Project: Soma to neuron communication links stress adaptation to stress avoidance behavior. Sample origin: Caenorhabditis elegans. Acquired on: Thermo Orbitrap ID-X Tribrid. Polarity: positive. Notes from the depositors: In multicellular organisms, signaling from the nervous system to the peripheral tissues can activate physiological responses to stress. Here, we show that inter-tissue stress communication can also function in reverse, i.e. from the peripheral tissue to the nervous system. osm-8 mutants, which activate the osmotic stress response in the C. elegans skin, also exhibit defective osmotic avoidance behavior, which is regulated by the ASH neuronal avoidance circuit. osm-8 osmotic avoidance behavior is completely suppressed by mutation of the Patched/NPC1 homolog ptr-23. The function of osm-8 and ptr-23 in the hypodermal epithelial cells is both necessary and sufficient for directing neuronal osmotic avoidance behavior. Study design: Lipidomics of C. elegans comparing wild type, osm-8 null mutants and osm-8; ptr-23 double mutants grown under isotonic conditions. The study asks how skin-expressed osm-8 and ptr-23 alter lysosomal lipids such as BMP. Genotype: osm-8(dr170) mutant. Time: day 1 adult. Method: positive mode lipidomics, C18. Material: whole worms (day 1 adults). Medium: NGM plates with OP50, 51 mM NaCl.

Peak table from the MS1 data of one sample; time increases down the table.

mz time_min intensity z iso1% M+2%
258.2062 0.85 1.2e6 1 22 -
358.2586 0.87 5.8e6 1 21 -
474.2685 0.87 2.9e6 1 21 -
460.2540 0.87 2.0e6 - - -
342.2636 0.90 9.2e6 1 18 -
384.7719 0.90 7.6e6 2 40 -
353.2222 0.90 4.3e6 1 26 -
599.3898 0.92 2.4e7 1 32 6
768.5363 0.92 4.2e6 1 45 13
300.1985 0.92 3.5e6 2 32 -
330.2273 0.92 2.8e6 - - -
511.4102 0.92 1.3e6 1 36 -
587.3114 0.95 6.9e6 1 42 9
619.2833 0.97 5.6e6 1 42 7
255.1953 1.02 1.1e6 - - -
419.7743 1.05 1.2e6 2 80 -
430.2432 1.08 2.6e7 1 21 -
277.1432 1.08 2.7e6 1 14 -
463.3642 1.08 2.3e6 1 29 -
393.2858 1.10 6.2e6 1 17 -
421.3169 1.10 2.4e6 1 25 -
376.2592 1.10 2.0e6 1 29 -
477.3797 1.10 1.4e6 1 35 -
319.1472 1.10 1.1e6 - - -
460.2690 1.15 6.5e7 1 29 5
458.2535 1.15 1.1e7 1 35 -
488.3004 1.15 3.4e6 1 37 -
446.2535 1.15 1.5e6 1 23 99
851.3970 1.18 1.5e7 1 58 15
473.2643 1.18 8.3e6 - - -
295.1174 1.18 5.2e6 1 21 -
397.2008 1.18 4.5e6 1 34 -
260.1214 1.18 4.3e6 1 11 -
415.1929 1.18 2.6e6 1 16 -
415.2259 1.18 2.4e6 1 30 -
298.2011 1.18 2.4e6 - - -
432.2183 1.18 1.5e6 - - -
415.2346 1.18 1.2e6 - - -
507.2810 1.18 1.1e6 - - -
415.2113 1.20 4.1e8 1 25 3
432.2377 1.20 2.3e8 1 26 3
846.4415 1.20 7.4e7 1 55 18
502.3161 1.20 1.7e7 1 35 6
281.1381 1.20 1.1e7 1 18 -
516.3316 1.20 4.6e6 1 41 -
270.3153 1.20 3.6e6 1 15 -
413.2171 1.20 2.0e6 1 26 -
250.1184 1.20 1.9e6 - - -
314.3052 1.23 2.2e6 - - -
387.1929 1.33 1.4e6 1 26 -
388.2414 1.46 1.5e6 1 26 -
526.3610 1.48 2.1e6 2 64 -
503.3245 1.48 1.2e6 1 25 33
441.7877 1.51 2.8e6 2 54 -
556.2749 1.51 2.6e6 1 32 6
484.2539 1.69 1.4e7 1 26 4
512.2852 1.69 2.6e6 1 30 5
489.2093 1.69 1.4e6 1 28 -
395.2062 1.69 1.0e6 1 19 -
433.1774 1.79 1.1e6 1 26 29
542.3239 1.81 6.7e6 1 29 6
882.5680 1.81 2.8e6 1 49 15
503.3245 1.81 1.0e6 1 30 34
500.2771 1.84 2.1e6 1 30 -
713.4215 1.94 4.9e6 1 40 11
518.3238 1.96 1.8e6 1 30 6
267.1719 2.02 1.4e6 1 15 -
270.2427 2.14 1.7e6 1 22 -
279.1590 2.19 3.9e7 1 17 1
301.1409 2.19 2.3e7 1 16 1
324.2168 2.19 2.2e6 1 22 -
288.2896 2.19 2.0e6 1 20 -
579.2926 2.19 2.0e6 1 31 6
317.1148 2.19 1.8e6 1 17 7
494.3240 2.19 1.6e6 1 30 -
544.3395 2.22 1.9e6 1 35 5
482.3239 2.37 2.3e6 1 26 4
478.2925 2.45 4.1e6 1 27 3
520.3394 2.50 4.6e6 1 28 6
305.2685 2.52 1.3e6 1 19 -
284.2583 2.73 2.6e6 1 22 -
583.3770 2.75 1.8e6 2 76 -
466.2926 2.80 2.7e6 1 25 -
504.3081 2.83 1.3e6 1 27 -
508.3395 2.85 1.4e7 1 28 4
546.3552 2.85 1.7e6 1 34 6
574.3195 3.00 2.1e6 1 36 -
466.2927 3.00 1.9e6 1 22 -
606.3764 3.00 1.6e6 1 33 -
522.3553 3.03 2.1e6 1 29 -
602.3508 3.03 2.0e6 1 39 9
583.3771 3.13 2.4e6 2 63 -
496.3398 3.13 1.4e6 1 27 -
676.4182 3.16 1.5e6 1 40 -
339.2893 3.21 1.6e6 1 25 -
480.3083 3.23 2.8e7 1 25 4
498.8039 3.26 3.0e6 2 62 -
996.6003 3.26 1.8e6 1 54 18
529.3992 3.28 9.3e7 1 27 4
522.3553 3.28 2.3e7 1 28 5
528.3930 3.28 5.8e6 - - -
551.3812 3.28 4.9e6 1 27 5
454.2928 3.28 3.1e6 1 20 -
1057.7909 3.28 1.8e6 1 51 -
544.3373 3.28 1.1e6 1 37 -
620.3919 3.41 5.2e6 1 34 6
480.3082 3.43 9.9e6 1 26 4
487.3522 3.43 8.2e6 1 24 -
508.3031 3.46 3.8e6 1 27 -
462.3788 3.46 1.0e6 1 32 -
850.5424 3.48 2.4e6 1 48 -
399.3103 3.48 2.4e6 1 27 -
439.3029 3.48 1.5e6 1 24 -
357.2999 3.48 1.3e6 1 23 -
417.3210 3.48 1.3e6 1 27 -
510.3553 3.51 3.6e6 1 27 -
378.2121 3.51 1.2e6 - - -
716.4496 3.51 1.2e6 1 45 -
617.3558 3.51 1.1e6 1 33 -
531.2741 3.54 2.8e6 1 34 8
576.3319 3.54 2.4e6 1 40 14
548.3006 3.54 2.0e6 1 38 -
589.3273 3.54 1.1e6 1 49 -
648.4239 3.59 1.8e6 1 36 -
662.4031 3.59 1.4e6 1 45 -
646.4078 3.61 2.7e6 1 38 -
650.4029 3.61 1.3e6 1 33 -
468.3084 3.64 4.1e6 1 22 -
690.4339 3.66 1.7e6 1 40 -
440.3733 3.66 1.7e6 1 27 -
672.4234 3.66 1.5e6 - - -
809.5394 3.66 1.4e6 2 102 -
662.4391 3.71 3.1e6 1 36 10
654.3318 3.74 1.7e7 1 40 8
637.3050 3.74 3.5e6 1 34 -
682.3631 3.74 3.4e6 1 35 6
476.3581 3.74 2.9e6 1 25 -
441.3210 3.74 2.5e6 1 27 -
686.4390 3.74 2.1e6 1 42 -
504.3895 3.74 2.1e6 1 33 -
724.4101 3.74 2.0e6 1 43 -
481.3134 3.74 1.8e6 1 30 -
381.2999 3.74 1.6e6 1 23 -
680.3475 3.74 1.5e6 1 47 -
459.3316 3.74 1.4e6 1 24 -
251.2369 3.74 1.1e6 1 18 -
438.3789 3.76 1.1e6 1 20 -
536.3709 3.79 1.7e7 1 30 6
724.9661 3.79 3.0e6 2 77 -
303.2318 3.79 1.5e6 1 20 -
640.3929 3.82 3.3e6 2 69 -
634.4077 3.84 4.2e6 1 37 7
1279.7786 3.84 1.4e6 1 78 31
688.4547 3.84 1.1e6 1 45 -
494.3241 3.92 2.9e6 1 27 -
524.3710 3.99 1.8e6 1 28 -
660.4235 4.02 1.5e6 - - -
326.3417 4.04 9.5e6 1 22 -
518.3686 4.09 7.6e6 1 30 5
546.3999 4.09 2.7e6 1 33 -
523.3239 4.09 1.4e6 1 29 -
453.3185 4.09 1.1e6 1 23 -
852.5381 4.09 1.1e6 1 58 -
482.3240 4.12 7.4e6 1 28 -
866.5551 4.12 2.0e6 2 89 -
676.4546 4.14 1.3e6 1 39 -
781.9819 4.27 2.4e6 2 101 -
480.3447 4.30 1.5e6 - - -
399.3104 4.40 1.2e6 1 26 -
466.3290 4.47 6.1e6 1 26 -
468.3446 4.58 7.0e6 1 25 4
382.3678 4.60 1.8e6 - - -
399.3103 4.60 1.2e6 1 17 -
923.5710 4.80 2.0e6 2 104 -
298.3104 4.80 1.5e6 - - -
800.5436 4.80 1.1e6 1 49 -
413.2661 4.88 3.2e6 1 25 3
832.5698 4.88 1.1e6 1 54 14
379.3182 4.93 1.4e6 1 23 -
510.3553 5.11 1.5e6 1 28 -
814.5590 5.11 1.4e6 1 51 -
355.2842 5.23 1.1e6 1 22 -
540.4985 5.31 1.4e6 1 35 -
391.2841 5.46 1.1e7 1 24 3
436.3419 5.46 3.8e6 1 28 4
357.2998 5.46 2.3e6 1 23 -
279.1590 5.46 1.6e6 1 20 -
838.5588 5.49 1.2e6 1 49 -
820.5484 5.49 1.1e6 1 53 -
802.5590 5.59 1.5e6 1 43 -
832.5120 5.59 1.2e6 1 56 -
371.3154 5.61 8.4e6 1 24 3
416.3732 5.61 3.0e6 1 29 3
393.2975 5.61 1.5e6 1 19 -
816.5747 5.94 1.5e6 1 48 -
800.5220 6.10 7.2e6 1 53 14
460.3631 6.45 1.5e6 1 30 5
776.5222 6.48 2.7e6 1 48 12
826.5379 6.60 9.6e7 1 51 15
848.5193 6.60 5.8e6 1 50 13
884.5908 6.60 2.6e6 1 58 15
1365.9567 6.63 1.2e6 1 102 47
540.4256 6.68 1.4e7 1 34 6
801.5521 6.78 4.1e6 1 38 -
814.5377 6.88 1.4e6 1 53 15
802.5373 7.06 3.1e7 1 50 15
440.4096 7.06 1.9e7 1 29 4
764.5220 7.06 2.4e6 1 50 16
824.5196 7.06 1.9e6 1 56 -
790.5378 7.21 2.6e6 1 50 14
828.5532 7.29 3.0e7 1 54 15
850.5351 7.29 1.9e6 1 60 19
484.4359 7.31 1.1e6 1 31 -
397.4038 7.34 3.2e6 1 31 4
379.3933 7.34 1.1e6 1 32 -
371.3055 7.36 1.7e6 1 28 -
900.5592 7.41 2.1e6 1 55 17
752.5219 7.44 4.5e6 1 49 12
740.5223 7.54 1.4e6 1 47 11
816.5534 7.62 1.4e6 1 50 19
778.5374 7.64 1.5e7 1 51 13
828.5530 7.67 3.6e7 1 53 15
850.5349 7.67 2.3e6 1 48 18
698.4986 7.79 1.9e6 1 46 12
670.4675 7.79 1.4e6 1 40 8
812.5431 7.82 1.6e6 1 48 13
728.5221 7.92 1.0e6 1 46 10
804.5532 8.02 5.3e7 1 50 13
826.5352 8.02 3.3e6 1 50 13
862.6063 8.02 1.7e6 1 53 15
830.5688 8.05 4.4e6 1 57 17
766.5373 8.07 2.5e7 1 48 13
716.5221 8.07 3.0e6 1 45 12
788.5200 8.07 1.6e6 1 46 11
754.5376 8.15 3.7e6 1 49 12
413.3987 8.25 2.1e6 1 30 -
830.5687 8.48 3.2e7 1 53 15
852.5505 8.48 2.3e6 1 53 15
704.5222 8.48 1.6e6 1 41 11
780.5532 8.53 8.9e6 1 48 13
723.5879 8.56 1.8e6 1 42 13
762.5064 8.56 1.6e6 1 54 25
568.4568 8.58 8.0e6 1 35 7
742.5378 8.58 5.3e6 1 48 11
754.5376 8.66 1.5e6 - - -
731.5411 8.73 1.7e6 - - -
806.5686 8.81 1.7e7 1 51 14
828.5511 8.81 1.1e6 1 46 -
792.5532 8.86 7.1e7 1 49 13
814.5350 8.86 3.7e6 1 52 14
850.6061 8.86 2.4e6 1 58 16
689.5588 8.88 2.2e6 1 43 11
830.5690 8.91 4.0e6 1 54 19
730.5378 8.96 3.9e6 - - -
768.5531 9.11 8.4e6 1 49 15
756.5531 9.19 1.1e7 1 48 13
723.5879 9.19 1.3e6 1 51 18
902.5748 9.21 4.1e6 1 53 17
718.5379 9.21 2.8e6 1 41 11
468.4408 9.34 8.3e6 1 31 5
730.5379 9.34 3.7e6 1 49 13
832.5845 9.37 7.5e6 1 59 17
425.4352 9.39 2.4e6 1 32 3
554.4413 9.39 1.3e6 1 34 -
768.5531 9.42 1.7e7 1 50 12
780.5532 9.44 1.5e7 1 49 -
750.5065 9.44 1.5e6 1 47 16
806.5688 9.52 1.5e8 1 50 13
828.5507 9.52 5.7e6 1 53 16
756.5533 9.54 5.2e6 1 47 13
864.6217 9.54 3.6e6 1 56 17
782.5687 9.64 1.9e7 1 48 13
744.5532 9.70 1.3e7 1 45 12
759.5869 9.70 5.5e6 1 42 11
706.5378 9.70 1.5e6 1 38 13
570.5469 9.70 1.3e6 1 43 -
742.5607 9.70 1.1e6 1 41 -
794.5686 9.72 1.7e7 1 49 14
718.5377 9.82 3.2e6 1 43 12
832.5844 9.90 7.0e6 1 54 16
726.5299 9.92 1.3e6 1 53 12
756.5532 10.05 2.5e6 1 51 15
744.5533 10.08 2.3e7 1 45 12
738.5065 10.08 7.7e6 1 45 11
782.5686 10.13 2.2e7 1 50 13
804.5508 10.13 1.0e6 1 61 -
764.5218 10.15 1.3e7 1 47 14
794.5687 10.23 2.2e7 1 49 13
816.5507 10.23 1.2e6 1 54 13
770.5688 10.25 9.1e6 1 47 12
678.5090 10.28 1.3e6 1 44 12
808.5846 10.43 3.9e7 1 52 15
830.5664 10.43 2.7e6 1 50 13
866.6377 10.43 1.3e6 1 53 16
676.4908 10.48 1.2e6 1 42 8
732.5533 10.58 1.6e7 1 43 11
792.5508 10.58 3.4e6 1 44 -
770.5689 10.61 6.2e7 1 46 13
794.5696 10.61 3.7e6 1 56 -
828.6220 10.61 2.5e6 1 53 14
738.6465 10.63 3.1e7 1 45 10
760.6283 10.66 1.4e6 1 49 13
737.6404 10.66 1.4e6 - - -
714.5065 10.71 1.8e6 1 48 10
702.5065 10.74 2.1e6 1 42 10
740.5222 10.79 3.0e6 1 47 11
758.5688 10.81 2.8e7 1 47 12
780.5508 10.81 1.5e6 1 46 -
752.5219 10.86 7.4e6 1 49 13
834.6001 10.86 4.4e6 1 54 14
782.5694 10.94 1.9e6 1 61 13
808.5845 10.99 2.1e7 1 52 15
830.5664 10.99 1.6e6 1 52 16
586.4382 11.01 1.6e6 1 41 8
820.5845 11.06 8.0e7 1 53 15
842.5661 11.06 4.1e6 1 52 14
878.6375 11.09 3.0e6 1 58 17
766.5377 11.09 2.0e6 1 50 -
796.5843 11.24 1.4e7 1 51 14
758.5687 11.27 1.3e7 1 46 13
752.5219 11.27 3.7e6 1 45 11
728.5223 11.27 2.1e6 1 44 13
690.5065 11.29 2.9e6 1 44 11
720.5536 11.29 1.6e6 1 45 10
784.5845 11.34 7.1e7 1 49 13
746.5689 11.37 1.7e7 1 44 11
806.5664 11.37 3.6e6 1 50 10
842.6375 11.37 2.5e6 1 49 15
716.5222 11.52 4.0e6 1 44 10
728.5223 11.55 1.6e6 1 41 11
758.5688 11.57 5.7e7 1 47 12
780.5509 11.57 3.1e6 1 48 11
816.6221 11.57 2.1e6 1 46 14
740.5225 11.62 1.5e6 1 45 12
766.5377 11.70 2.4e6 1 48 -
796.5845 11.75 9.8e6 1 51 15
834.6002 11.77 2.9e6 1 56 19
778.5377 11.77 2.2e6 1 47 -
811.6658 11.80 2.8e6 1 50 14
613.5399 11.80 1.3e6 1 40 9
753.6125 11.83 1.6e8 1 43 10
752.6064 11.85 9.7e6 - - -
808.5845 11.85 7.0e6 1 54 -
775.5945 11.85 5.0e6 1 47 12
753.5781 11.85 1.2e6 1 36 -
753.5680 11.85 1.1e6 1 41 -
754.5379 11.88 1.2e6 1 46 -
716.5222 12.00 3.8e6 1 44 10
810.6002 12.03 2.4e7 1 52 14
832.5822 12.03 1.4e6 1 49 12
868.6532 12.03 1.1e6 1 57 15
822.5999 12.05 1.6e7 1 53 16
742.5378 12.08 7.5e6 1 46 11
704.5222 12.11 1.9e6 1 43 10
734.5692 12.13 2.3e6 1 44 10
746.5691 12.26 5.8e6 1 47 11
716.5222 12.31 5.2e6 1 43 11
1488.0992 12.33 1.1e6 1 85 36
772.5844 12.36 1.2e8 1 48 12
794.5663 12.36 5.0e6 1 48 11
830.6377 12.36 3.7e6 1 52 15
754.5380 12.49 1.8e6 1 51 12
766.5377 12.56 1.4e7 1 47 12
711.5663 12.59 1.2e6 1 45 9
760.5848 12.66 3.8e6 1 46 11
822.6002 12.69 1.2e7 1 51 15
742.5382 12.69 1.1e6 1 46 11
768.5539 12.74 2.0e6 1 48 14
780.5534 12.79 1.1e6 1 51 -
730.5379 12.87 4.3e6 1 44 11
810.6005 12.87 2.1e6 1 57 17
761.6161 12.99 1.1e6 1 43 10
798.6001 13.04 2.6e7 1 50 13
704.5222 13.04 4.9e6 1 42 10
820.5823 13.04 1.5e6 1 48 -
856.6532 13.07 1.3e6 1 55 13
760.5844 13.09 1.6e7 1 46 12
730.5379 13.12 9.0e6 1 46 11
786.6002 13.17 9.0e7 1 49 13
794.5900 13.17 1.5e6 1 55 13
808.5820 13.20 4.0e6 1 45 12
844.6531 13.20 3.4e6 1 51 15
742.5381 13.30 1.8e6 1 49 13
780.5537 13.45 1.1e6 1 49 -
794.6058 13.48 1.3e6 1 54 14
810.6007 13.53 1.4e6 1 54 -
756.5535 13.58 1.2e6 1 50 -
768.5535 13.60 2.2e6 1 48 14
760.5847 13.63 1.9e6 1 46 11
812.6160 13.65 5.8e6 1 53 14
436.3420 13.68 1.0e6 1 31 5
824.6158 13.75 1.3e7 1 53 16
750.5427 13.78 7.0e6 1 46 12
756.5535 13.81 2.2e6 1 48 9
718.5378 13.88 7.3e6 1 44 11
744.5534 13.91 1.8e7 1 46 12
748.5847 13.91 2.1e6 1 47 12
774.6002 13.96 1.4e7 1 49 13
786.6003 14.08 4.7e7 1 48 13
808.5822 14.08 2.7e6 1 54 13
